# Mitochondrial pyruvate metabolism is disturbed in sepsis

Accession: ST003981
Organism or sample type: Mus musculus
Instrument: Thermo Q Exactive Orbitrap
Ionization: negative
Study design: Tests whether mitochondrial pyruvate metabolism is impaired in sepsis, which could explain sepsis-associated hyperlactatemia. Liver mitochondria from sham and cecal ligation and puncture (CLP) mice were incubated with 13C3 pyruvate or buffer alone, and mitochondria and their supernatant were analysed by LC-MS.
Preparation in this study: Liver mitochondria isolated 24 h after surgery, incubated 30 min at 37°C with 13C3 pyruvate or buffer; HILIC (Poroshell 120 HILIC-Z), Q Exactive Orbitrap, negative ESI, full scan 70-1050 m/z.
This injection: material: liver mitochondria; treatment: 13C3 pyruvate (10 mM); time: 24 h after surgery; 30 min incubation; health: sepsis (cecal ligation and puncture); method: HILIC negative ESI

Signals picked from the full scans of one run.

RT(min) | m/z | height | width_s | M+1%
29.16 | 234.113 | 8.3e5 | 15 | -
29.16 | 258.206 | 4.8e5 | 14 | -
29.17 | 340.247 | 9.8e5 | 17 | -
29.17 | 400.305 | 5.0e5 | 33 | -
29.18 | 367.295 | 5.5e5 | 32 | -
29.21 | 268.227 | 1.9e6 | 14 | -
29.21 | 313.237 | 7.1e5 | 13 | -
29.21 | 279.162 | 6.9e5 | 12 | -
29.24 | 328.247 | 5.4e6 | 14 | 19
29.24 | 284.222 | 4.8e6 | 14 | 17
29.24 | 330.227 | 1.6e6 | 18 | 18
29.24 | 278.223 | 7.3e5 | 13 | -
29.24 | 403.236 | 5.0e5 | 16 | -
29.25 | 401.256 | 1.3e6 | 14 | -
29.25 | 488.349 | 6.4e5 | 16 | -
29.26 | 343.226 | 7.7e5 | 14 | -
29.27 | 385.305 | 1.2e6 | 20 | 23
29.28 | 371.290 | 7.9e6 | 13 | 21
29.28 | 427.280 | 2.8e6 | 17 | 28
29.28 | 252.160 | 1.9e6 | 15 | -
29.29 | 325.284 | 4.6e5 | 14 | -
29.30 | 334.237 | 1.8e6 | 14 | 23
29.30 | 447.322 | 7.5e5 | 14 | -
29.30 | 505.256 | 5.5e5 | 13 | -
29.30 | 400.288 | 5.2e5 | 16 | -
29.31 | 366.282 | 4.8e5 | 34 | -
29.38 | 319.226 | 9.7e6 | 12 | 23
29.38 | 423.285 | 1.0e6 | 20 | -
29.38 | 355.203 | 7.2e5 | 10 | -
29.39 | 412.269 | 1.2e6 | 17 | 26
29.41 | 130.944 | 1.6e7 | 2 | -
29.41 | 365.279 | 2.1e6 | 35 | -
29.41 | 386.289 | 4.1e6 | 14 | 26
29.41 | 481.256 | 1.0e6 | 13 | -
29.41 | 469.328 | 6.5e5 | 26 | -
29.43 | 293.211 | 2.1e6 | 12 | -
29.43 | 247.169 | 7.9e5 | 21 | -
29.44 | 130.944 | 1.6e7 | 3 | -
29.44 | 269.211 | 4.7e6 | 12 | -
29.44 | 369.274 | 4.1e6 | 28 | 23
29.44 | 441.332 | 7.3e5 | 17 | 27
29.46 | 401.337 | 6.8e5 | 26 | -
29.47 | 199.170 | 5.7e6 | 14 | 13
29.49 | 270.214 | 8.3e5 | 12 | -
29.50 | 297.242 | 3.4e6 | 16 | 19
29.50 | 270.206 | 1.2e6 | 26 | -
29.50 | 414.332 | 6.3e5 | 16 | -
29.50 | 578.490 | 5.9e5 | 91 | -
29.51 | 250.144 | 5.1e6 | 13 | 15
29.51 | 491.348 | 5.4e5 | 47 | -
29.53 | 357.274 | 3.7e6 | 13 | 22
29.54 | 536.407 | 7.2e5 | 22 | -
29.55 | 595.289 | 9.2e6 | 11 | 30
29.55 | 257.211 | 5.5e5 | 15 | -
29.56 | 213.186 | 2.3e6 | 16 | 13
29.56 | 211.153 | 9.4e5 | 18 | -
29.56 | 380.326 | 4.9e5 | 16 | -
29.56 | 354.310 | 4.7e5 | 13 | -
29.57 | 451.353 | 6.3e5 | 28 | -
29.58 | 485.278 | 1.1e7 | 10 | 22
29.58 | 341.126 | 1.8e6 | 43 | -
29.58 | 449.301 | 1.7e6 | 14 | 30
29.58 | 337.284 | 1.6e6 | 16 | -
29.58 | 643.288 | 1.0e6 | 11 | 37
29.60 | 443.247 | 6.9e5 | 11 | -
29.61 | 99.009 | 7.1e5 | 2 | -
29.62 | 295.201 | 1.6e6 | 24 | 17
29.64 | 529.305 | 5.0e6 | 10 | 25
29.64 | 237.185 | 1.7e6 | 13 | -
29.64 | 430.328 | 1.1e6 | 30 | 24
29.64 | 544.268 | 2.2e6 | 13 | -
29.64 | 479.385 | 6.8e5 | 17 | 31
29.64 | 421.378 | 4.7e5 | 24 | -
29.66 | 321.242 | 1.0e6 | 16 | -
29.66 | 99.009 | 8.0e5 | 11 | -
29.66 | 366.263 | 7.6e5 | 39 | -
29.67 | 573.331 | 2.9e6 | 11 | 26
29.67 | 324.253 | 1.1e6 | 14 | -
29.67 | 320.305 | 1.1e6 | 18 | -
29.67 | 421.306 | 1.0e6 | 18 | 30
29.67 | 168.176 | 6.7e5 | 13 | -
29.68 | 555.273 | 7.4e6 | 13 | 31
29.68 | 531.272 | 2.4e6 | 12 | 31
29.68 | 352.247 | 1.5e6 | 15 | -
29.68 | 359.253 | 7.1e5 | 16 | -
29.69 | 272.222 | 2.9e6 | 11 | -
29.70 | 362.253 | 2.1e6 | 17 | 20
29.70 | 617.357 | 1.3e6 | 11 | 32
29.71 | 568.268 | 2.5e6 | 13 | 32
29.72 | 432.220 | 7.7e6 | 11 | 25
29.72 | 340.247 | 1.6e6 | 13 | 22
29.72 | 545.271 | 6.2e5 | 13 | -
29.72 | 273.225 | 5.1e5 | 11 | -
29.73 | 439.317 | 1.1e6 | 37 | -
29.73 | 262.180 | 6.6e5 | 20 | -
29.73 | 269.186 | 5.6e5 | 16 | -
29.74 | 205.159 | 5.2e6 | 14 | 16
29.74 | 503.264 | 8.6e5 | 11 | -
29.74 | 379.295 | 8.2e5 | 19 | -
29.75 | 455.264 | 1.1e6 | 11 | -
29.76 | 479.264 | 9.4e5 | 11 | 39
29.76 | 165.041 | 7.3e5 | 13 | -
29.77 | 295.226 | 1.2e7 | 12 | 19
29.77 | 661.383 | 7.0e5 | 11 | 40
29.77 | 360.227 | 6.9e5 | 13 | -
29.79 | 192.139 | 5.3e5 | 33 | -
29.83 | 413.300 | 1.2e7 | 14 | 24
29.83 | 453.332 | 1.7e6 | 15 | 31
29.83 | 389.256 | 1.7e6 | 13 | 20
29.83 | 399.285 | 9.4e5 | 20 | -
29.84 | 139.076 | 1.9e6 | 16 | -
29.84 | 435.358 | 5.3e5 | 18 | -
29.86 | 346.248 | 1.3e6 | 16 | -
29.86 | 414.285 | 8.5e5 | 21 | -
29.87 | 434.236 | 8.3e5 | 14 | -
29.87 | 249.185 | 4.1e6 | 12 | 16
29.87 | 621.304 | 2.8e6 | 14 | -
29.88 | 330.227 | 1.2e6 | 15 | -
29.89 | 320.198 | 7.6e5 | 14 | -
29.90 | 343.226 | 5.8e5 | 12 | -
29.91 | 391.253 | 5.2e5 | 12 | -
29.91 | 415.259 | 5.0e5 | 17 | -
29.93 | 227.212 | 6.4e5 | 14 | -
29.94 | 99.009 | 8.5e5 | 15 | -
29.95 | 461.151 | 4.5e6 | 72 | -
29.95 | 578.346 | 8.2e5 | 139 | 35
29.96 | 296.222 | 2.7e6 | 15 | -
29.96 | 433.306 | 1.8e6 | 13 | -
29.99 | 397.306 | 1.7e6 | 16 | 28
30.00 | 622.308 | 8.4e5 | 16 | -
30.01 | 337.204 | 1.1e7 | 11 | 16
30.01 | 401.129 | 2.4e6 | 73 | -
30.01 | 485.359 | 1.1e6 | 15 | -
30.01 | 407.326 | 8.7e5 | 33 | 27
30.01 | 297.253 | 6.1e5 | 14 | -
30.01 | 362.235 | 5.7e5 | 9 | -
30.01 | 297.225 | 5.0e5 | 13 | -
30.02 | 225.185 | 1.4e7 | 13 | 17
30.02 | 467.348 | 1.6e6 | 19 | 29
30.03 | 571.289 | 6.4e6 | 11 | 28
30.04 | 434.309 | 4.8e5 | 13 | -
30.06 | 533.288 | 8.2e5 | 13 | -
30.06 | 557.289 | 6.8e5 | 14 | -
30.06 | 550.458 | 6.3e5 | 14 | 42
30.09 | 483.343 | 1.0e6 | 30 | 29
30.10 | 380.279 | 6.0e6 | 13 | 25
30.10 | 342.263 | 1.3e6 | 13 | -
30.10 | 424.305 | 5.2e5 | 21 | -
30.10 | 496.267 | 1.9e6 | 13 | -
30.10 | 386.235 | 5.5e5 | 10 | -
30.11 | 271.227 | 8.4e6 | 14 | 18
30.11 | 505.301 | 1.2e6 | 12 | 31
30.11 | 531.317 | 6.7e5 | 11 | -
30.11 | 356.234 | 5.4e5 | 13 | -
30.12 | 284.222 | 1.1e7 | 27 | 16
30.12 | 299.258 | 1.9e6 | 18 | 19
30.12 | 437.106 | 1.2e6 | 35 | -
30.12 | 462.151 | 8.4e5 | 60 | -
30.12 | 99.009 | 7.9e5 | 10 | -
30.12 | 341.194 | 5.4e5 | 12 | -
30.12 | 439.103 | 4.9e5 | 45 | -
30.13 | 345.241 | 7.0e6 | 11 | 25
30.13 | 483.272 | 3.0e6 | 11 | 24
30.13 | 434.236 | 1.3e6 | 10 | 26
30.13 | 588.467 | 1.0e6 | 84 | -
30.14 | 339.198 | 1.1e7 | 13 | -
30.14 | 463.147 | 6.1e5 | 64 | -
30.14 | 301.058 | 5.3e5 | 50 | -
30.15 | 299.232 | 3.3e6 | 13 | 17
30.16 | 509.288 | 1.3e7 | 11 | 25
30.16 | 369.274 | 2.7e6 | 14 | -
30.16 | 376.269 | 1.8e6 | 17 | -
30.16 | 429.296 | 1.3e6 | 13 | 21
30.17 | 381.230 | 8.1e6 | 11 | 19
30.17 | 377.271 | 1.1e6 | 251 | -
30.18 | 321.242 | 2.9e6 | 12 | 24
30.18 | 340.201 | 2.2e6 | 13 | -
30.18 | 497.271 | 5.2e5 | 12 | -
30.19 | 351.252 | 1.6e6 | 13 | 21
30.19 | 368.279 | 9.8e5 | 28 | -
30.20 | 405.310 | 5.7e5 | 15 | -
30.21 | 386.289 | 1.2e6 | 14 | 25
30.21 | 405.286 | 1.1e6 | 13 | -
30.22 | 597.304 | 6.3e6 | 11 | -
30.22 | 377.264 | 4.7e5 | 12 | -
30.25 | 354.263 | 1.4e7 | 13 | 21
30.25 | 142.124 | 3.8e6 | 16 | -
30.25 | 376.261 | 1.9e6 | 13 | -
30.25 | 598.308 | 1.8e6 | 12 | -
30.25 | 197.154 | 1.6e6 | 14 | -
30.25 | 378.258 | 6.2e5 | 11 | -
30.26 | 388.284 | 5.0e5 | 12 | -
30.27 | 393.310 | 1.6e6 | 14 | 30
30.28 | 425.256 | 4.5e6 | 10 | 21
30.29 | 275.200 | 9.2e5 | 14 | -
30.29 | 522.283 | 4.8e5 | 14 | -
30.29 | 393.292 | 4.7e5 | 21 | -
30.30 | 430.364 | 2.2e6 | 17 | 29
30.30 | 559.304 | 6.7e5 | 11 | 39
30.30 | 370.342 | 6.6e5 | 17 | -
30.30 | 418.306 | 5.2e5 | 15 | -
30.30 | 345.192 | 4.7e5 | 13 | -
30.31 | 478.328 | 6.5e5 | 13 | -
30.31 | 487.353 | 5.0e5 | 25 | -
30.33 | 469.283 | 2.2e6 | 11 | 26
30.34 | 297.242 | 1.2e7 | 12 | 20
30.36 | 304.227 | 8.0e5 | 17 | -
30.37 | 251.201 | 1.1e7 | 13 | 18
30.40 | 431.311 | 1.1e6 | 18 | -
30.40 | 585.305 | 5.6e5 | 12 | -
30.42 | 114.092 | 1.6e6 | 25 | -
30.42 | 397.306 | 1.2e6 | 26 | -
30.42 | 513.310 | 1.1e6 | 11 | 29
30.42 | 361.185 | 7.5e5 | 12 | -
30.42 | 557.337 | 5.7e5 | 11 | -
30.42 | 441.369 | 5.0e5 | 26 | -
30.43 | 239.201 | 1.8e6 | 29 | 19
30.43 | 346.248 | 1.8e6 | 13 | 18
30.43 | 381.274 | 5.3e5 | 22 | -
30.44 | 368.326 | 2.1e6 | 22 | 21
30.44 | 496.411 | 1.7e6 | 16 | 27
30.44 | 406.270 | 1.4e6 | 12 | 25
30.44 | 413.337 | 1.3e6 | 17 | -
30.44 | 404.304 | 6.8e5 | 21 | -
30.45 | 428.348 | 4.2e6 | 14 | 24
30.45 | 196.170 | 1.6e6 | 41 | -
30.45 | 401.301 | 1.4e6 | 62 | -
30.45 | 428.320 | 1.3e6 | 17 | 18
30.45 | 321.209 | 1.1e6 | 11 | 20
30.46 | 391.273 | 2.1e6 | 39 | 22
30.46 | 416.300 | 1.5e6 | 22 | 26
30.46 | 403.272 | 1.5e6 | 14 | -
30.47 | 415.316 | 1.3e7 | 34 | 24
30.47 | 353.315 | 5.1e5 | 14 | -
30.48 | 427.317 | 5.1e6 | 17 | -
30.48 | 139.076 | 1.0e6 | 18 | -
30.49 | 272.222 | 7.4e5 | 13 | -
30.49 | 286.237 | 5.4e5 | 18 | -
30.49 | 405.269 | 4.7e5 | 16 | -
30.50 | 227.212 | 5.9e6 | 16 | 15
30.50 | 159.122 | 8.7e5 | 34 | -
30.53 | 248.201 | 9.1e5 | 13 | -
30.53 | 393.293 | 5.1e5 | 17 | -
30.54 | 99.009 | 8.0e5 | 24 | -
30.55 | 253.364 | 7.5e6 | 2 | -
30.55 | 413.373 | 5.3e6 | 14 | 27
30.55 | 240.233 | 1.0e6 | 12 | -
30.55 | 417.322 | 5.7e5 | 18 | -
30.56 | 158.119 | 1.0e7 | 40 | -
30.56 | 283.238 | 4.2e6 | 16 | 18
30.58 | 643.318 | 1.0e6 | 13 | 38
30.58 | 340.284 | 4.9e5 | 16 | -
30.59 | 253.364 | 1.2e7 | 7 | -
30.59 | 501.354 | 8.7e5 | 18 | -
30.59 | 347.257 | 7.7e5 | 11 | -
30.59 | 415.352 | 5.8e5 | 29 | -
30.59 | 527.462 | 4.8e5 | 17 | -
30.60 | 252.358 | 1.6e6 | 13 | -
30.60 | 619.319 | 7.7e5 | 13 | -
30.61 | 586.646 | 6.1e5 | 11 | 39
30.62 | 486.390 | 6.8e5 | 49 | -
30.63 | 419.318 | 5.3e5 | 212 | -
30.64 | 353.279 | 1.5e6 | 15 | 23
30.64 | 445.319 | 6.1e5 | 32 | -
30.64 | 393.292 | 4.8e5 | 5 | -
30.65 | 424.342 | 1.8e6 | 18 | -
30.65 | 526.459 | 1.5e6 | 19 | -
30.65 | 843.515 | 5.0e5 | 79 | -
30.67 | 422.326 | 8.6e5 | 29 | -
30.67 | 408.358 | 7.5e5 | 13 | 27
30.68 | 468.380 | 1.1e6 | 28 | -
30.69 | 253.364 | 1.0e7 | 5 | -
30.69 | 325.215 | 5.3e6 | 11 | 23
30.69 | 323.257 | 8.7e5 | 13 | -
30.70 | 242.220 | 9.0e5 | 14 | -
30.70 | 745.501 | 6.0e5 | 59 | -
30.72 | 369.274 | 1.4e6 | 16 | 26
30.72 | 99.009 | 8.3e5 | 15 | -
30.72 | 338.268 | 7.3e5 | 14 | -
30.73 | 172.098 | 3.3e6 | 17 | 9
30.73 | 499.338 | 5.6e5 | 16 | -
30.75 | 241.217 | 5.3e6 | 14 | -
30.75 | 425.345 | 5.3e5 | 17 | -
30.75 | 125.097 | 5.1e5 | 17 | -
30.77 | 417.332 | 2.8e6 | 25 | 23
30.79 | 483.380 | 2.6e6 | 18 | 29
30.79 | 353.267 | 9.4e5 | 14 | -
30.79 | 403.316 | 8.6e5 | 25 | 25
30.79 | 390.267 | 8.6e5 | 10 | -
30.79 | 423.358 | 6.0e5 | 18 | -
30.80 | 427.389 | 1.4e7 | 14 | 27
30.81 | 254.248 | 2.3e6 | 14 | 17
30.81 | 407.299 | 4.8e5 | 110 | -
30.83 | 355.294 | 6.6e6 | 27 | 23
30.83 | 318.242 | 4.2e6 | 12 | 20
30.83 | 299.269 | 1.3e6 | 26 | -
30.83 | 239.059 | 5.2e5 | 13 | -
30.84 | 324.253 | 5.6e5 | 15 | -
30.85 | 382.294 | 3.1e6 | 13 | 27
30.87 | 444.343 | 1.5e6 | 17 | -
30.87 | 511.304 | 6.9e5 | 11 | 28
30.87 | 411.321 | 5.4e5 | 51 | -
30.88 | 265.216 | 1.3e6 | 11 | 16
30.88 | 409.342 | 8.2e5 | 33 | -
30.88 | 384.321 | 7.6e5 | 18 | -
30.88 | 384.177 | 5.2e5 | 94 | -
30.89 | 473.282 | 5.1e6 | 10 | 34
30.89 | 530.369 | 1.0e6 | 14 | -
30.91 | 609.492 | 5.4e5 | 15 | 48
30.92 | 407.326 | 9.0e5 | 22 | 24
30.92 | 393.293 | 4.7e5 | 6 | -
30.93 | 524.299 | 6.5e6 | 13 | 25
30.93 | 359.289 | 1.1e6 | 25 | 22
30.94 | 471.379 | 6.2e5 | 22 | 28
30.94 | 212.070 | 5.9e5 | 21 | -
30.95 | 255.223 | 8.4e5 | 3 | -
30.95 | 867.514 | 5.4e5 | 79 | -
30.96 | 253.209 | 6.1e5 | 5 | -
30.97 | 99.009 | 7.7e5 | 6 | -
30.98 | 595.319 | 5.8e5 | 14 | -
31.00 | 554.346 | 6.0e6 | 118 | -
31.00 | 300.261 | 7.8e5 | 13 | -
31.00 | 393.293 | 4.9e5 | 6 | -
31.01 | 401.337 | 1.5e6 | 25 | 31
31.01 | 481.400 | 4.9e5 | 16 | -
31.01 | 455.421 | 5.5e5 | 24 | -
31.01 | 442.364 | 5.1e5 | 11 | -
31.02 | 599.508 | 7.6e5 | 9 | 49
31.02 | 448.317 | 7.1e5 | 14 | -
31.03 | 299.258 | 3.8e6 | 14 | -
31.03 | 335.218 | 7.2e5 | 11 | -
31.03 | 99.009 | 6.5e5 | 4 | -
31.04 | 585.492 | 2.0e6 | 10 | 42
31.04 | 507.442 | 1.2e6 | 9 | 41
31.05 | 331.265 | 4.5e6 | 149 | -
31.05 | 397.306 | 1.2e6 | 17 | 27
31.05 | 312.253 | 5.4e5 | 25 | -
31.07 | 555.350 | 1.7e6 | 92 | -
31.07 | 388.295 | 5.2e5 | 14 | -
31.07 | 393.293 | 4.7e5 | 4 | -
31.08 | 455.348 | 7.9e5 | 17 | -
31.08 | 99.009 | 6.6e5 | 3 | -
31.09 | 383.173 | 4.4e6 | 139 | -
31.09 | 323.152 | 9.8e5 | 86 | -
31.09 | 314.269 | 6.7e5 | 11 | -
31.11 | 253.225 | 7.0e5 | 9 | -
31.12 | 327.218 | 1.3e6 | 6 | -
31.13 | 376.320 | 6.9e5 | 14 | -
31.15 | 673.522 | 2.0e6 | 13 | 48
31.15 | 581.457 | 1.1e6 | 8 | 41
31.15 | 443.348 | 7.0e5 | 61 | -
31.15 | 677.454 | 5.2e5 | 10 | 57
31.15 | 393.293 | 5.2e5 | 9 | -
31.16 | 822.562 | 1.8e6 | 13 | 48
31.16 | 621.334 | 9.8e5 | 11 | 32
31.16 | 437.235 | 6.2e5 | 11 | -
31.16 | 774.595 | 5.7e5 | 11 | -
31.16 | 423.219 | 5.2e5 | 11 | -
31.16 | 385.170 | 4.7e5 | 117 | -
31.17 | 554.385 | 6.4e5 | 11 | -
31.18 | 659.507 | 6.9e6 | 13 | 46
31.18 | 283.242 | 2.1e6 | 13 | 29
31.18 | 81.810 | 6.4e5 | 11 | -
31.18 | 72.833 | 6.4e5 | 8 | -
31.18 | 384.172 | 5.2e5 | 108 | -
31.19 | 363.207 | 1.1e7 | 13 | -
31.19 | 365.205 | 3.3e6 | 13 | 23
31.19 | 409.234 | 1.1e6 | 11 | -
31.19 | 755.629 | 9.2e5 | 7 | 43
31.20 | 603.354 | 1.6e6 | 11 | 34
31.20 | 213.074 | 5.2e5 | 34 | -
31.21 | 328.245 | 4.7e5 | 9 | -
31.22 | 254.248 | 3.2e6 | 11 | 16
31.22 | 327.244 | 9.9e5 | 11 | -
31.23 | 773.592 | 8.3e5 | 13 | -
31.23 | 327.247 | 5.3e5 | 11 | -
31.25 | 241.217 | 9.2e6 | 13 | 16
31.25 | 279.232 | 7.1e6 | 2 | -
31.25 | 364.211 | 2.4e6 | 13 | -
31.25 | 439.316 | 1.1e6 | 14 | -
31.25 | 528.474 | 7.7e5 | 58 | -
31.25 | 427.157 | 5.3e5 | 11 | -
31.25 | 134.895 | 5.1e5 | 19 | -
31.26 | 325.273 | 9.1e5 | 13 | -
31.27 | 378.336 | 2.5e6 | 13 | -
31.27 | 267.243 | 1.3e6 | 14 | -
31.27 | 328.226 | 4.6e5 | 6 | -
31.28 | 283.233 | 6.3e5 | 5 | -
31.28 | 454.352 | 5.4e5 | 15 | -
31.30 | 524.278 | 8.3e6 | 23 | 29
31.30 | 379.339 | 6.9e5 | 12 | -
31.30 | 822.524 | 5.7e5 | 32 | -
31.30 | 393.293 | 5.7e5 | 13 | -
31.31 | 631.473 | 1.5e7 | 8 | 47
31.31 | 500.277 | 8.3e6 | 23 | 31
31.31 | 556.385 | 1.5e6 | 13 | 32
31.31 | 70.166 | 4.9e5 | 6 | -
31.32 | 306.241 | 7.8e5 | 3 | -
31.32 | 682.577 | 6.8e5 | 9 | -
31.32 | 303.211 | 6.3e5 | 10 | -
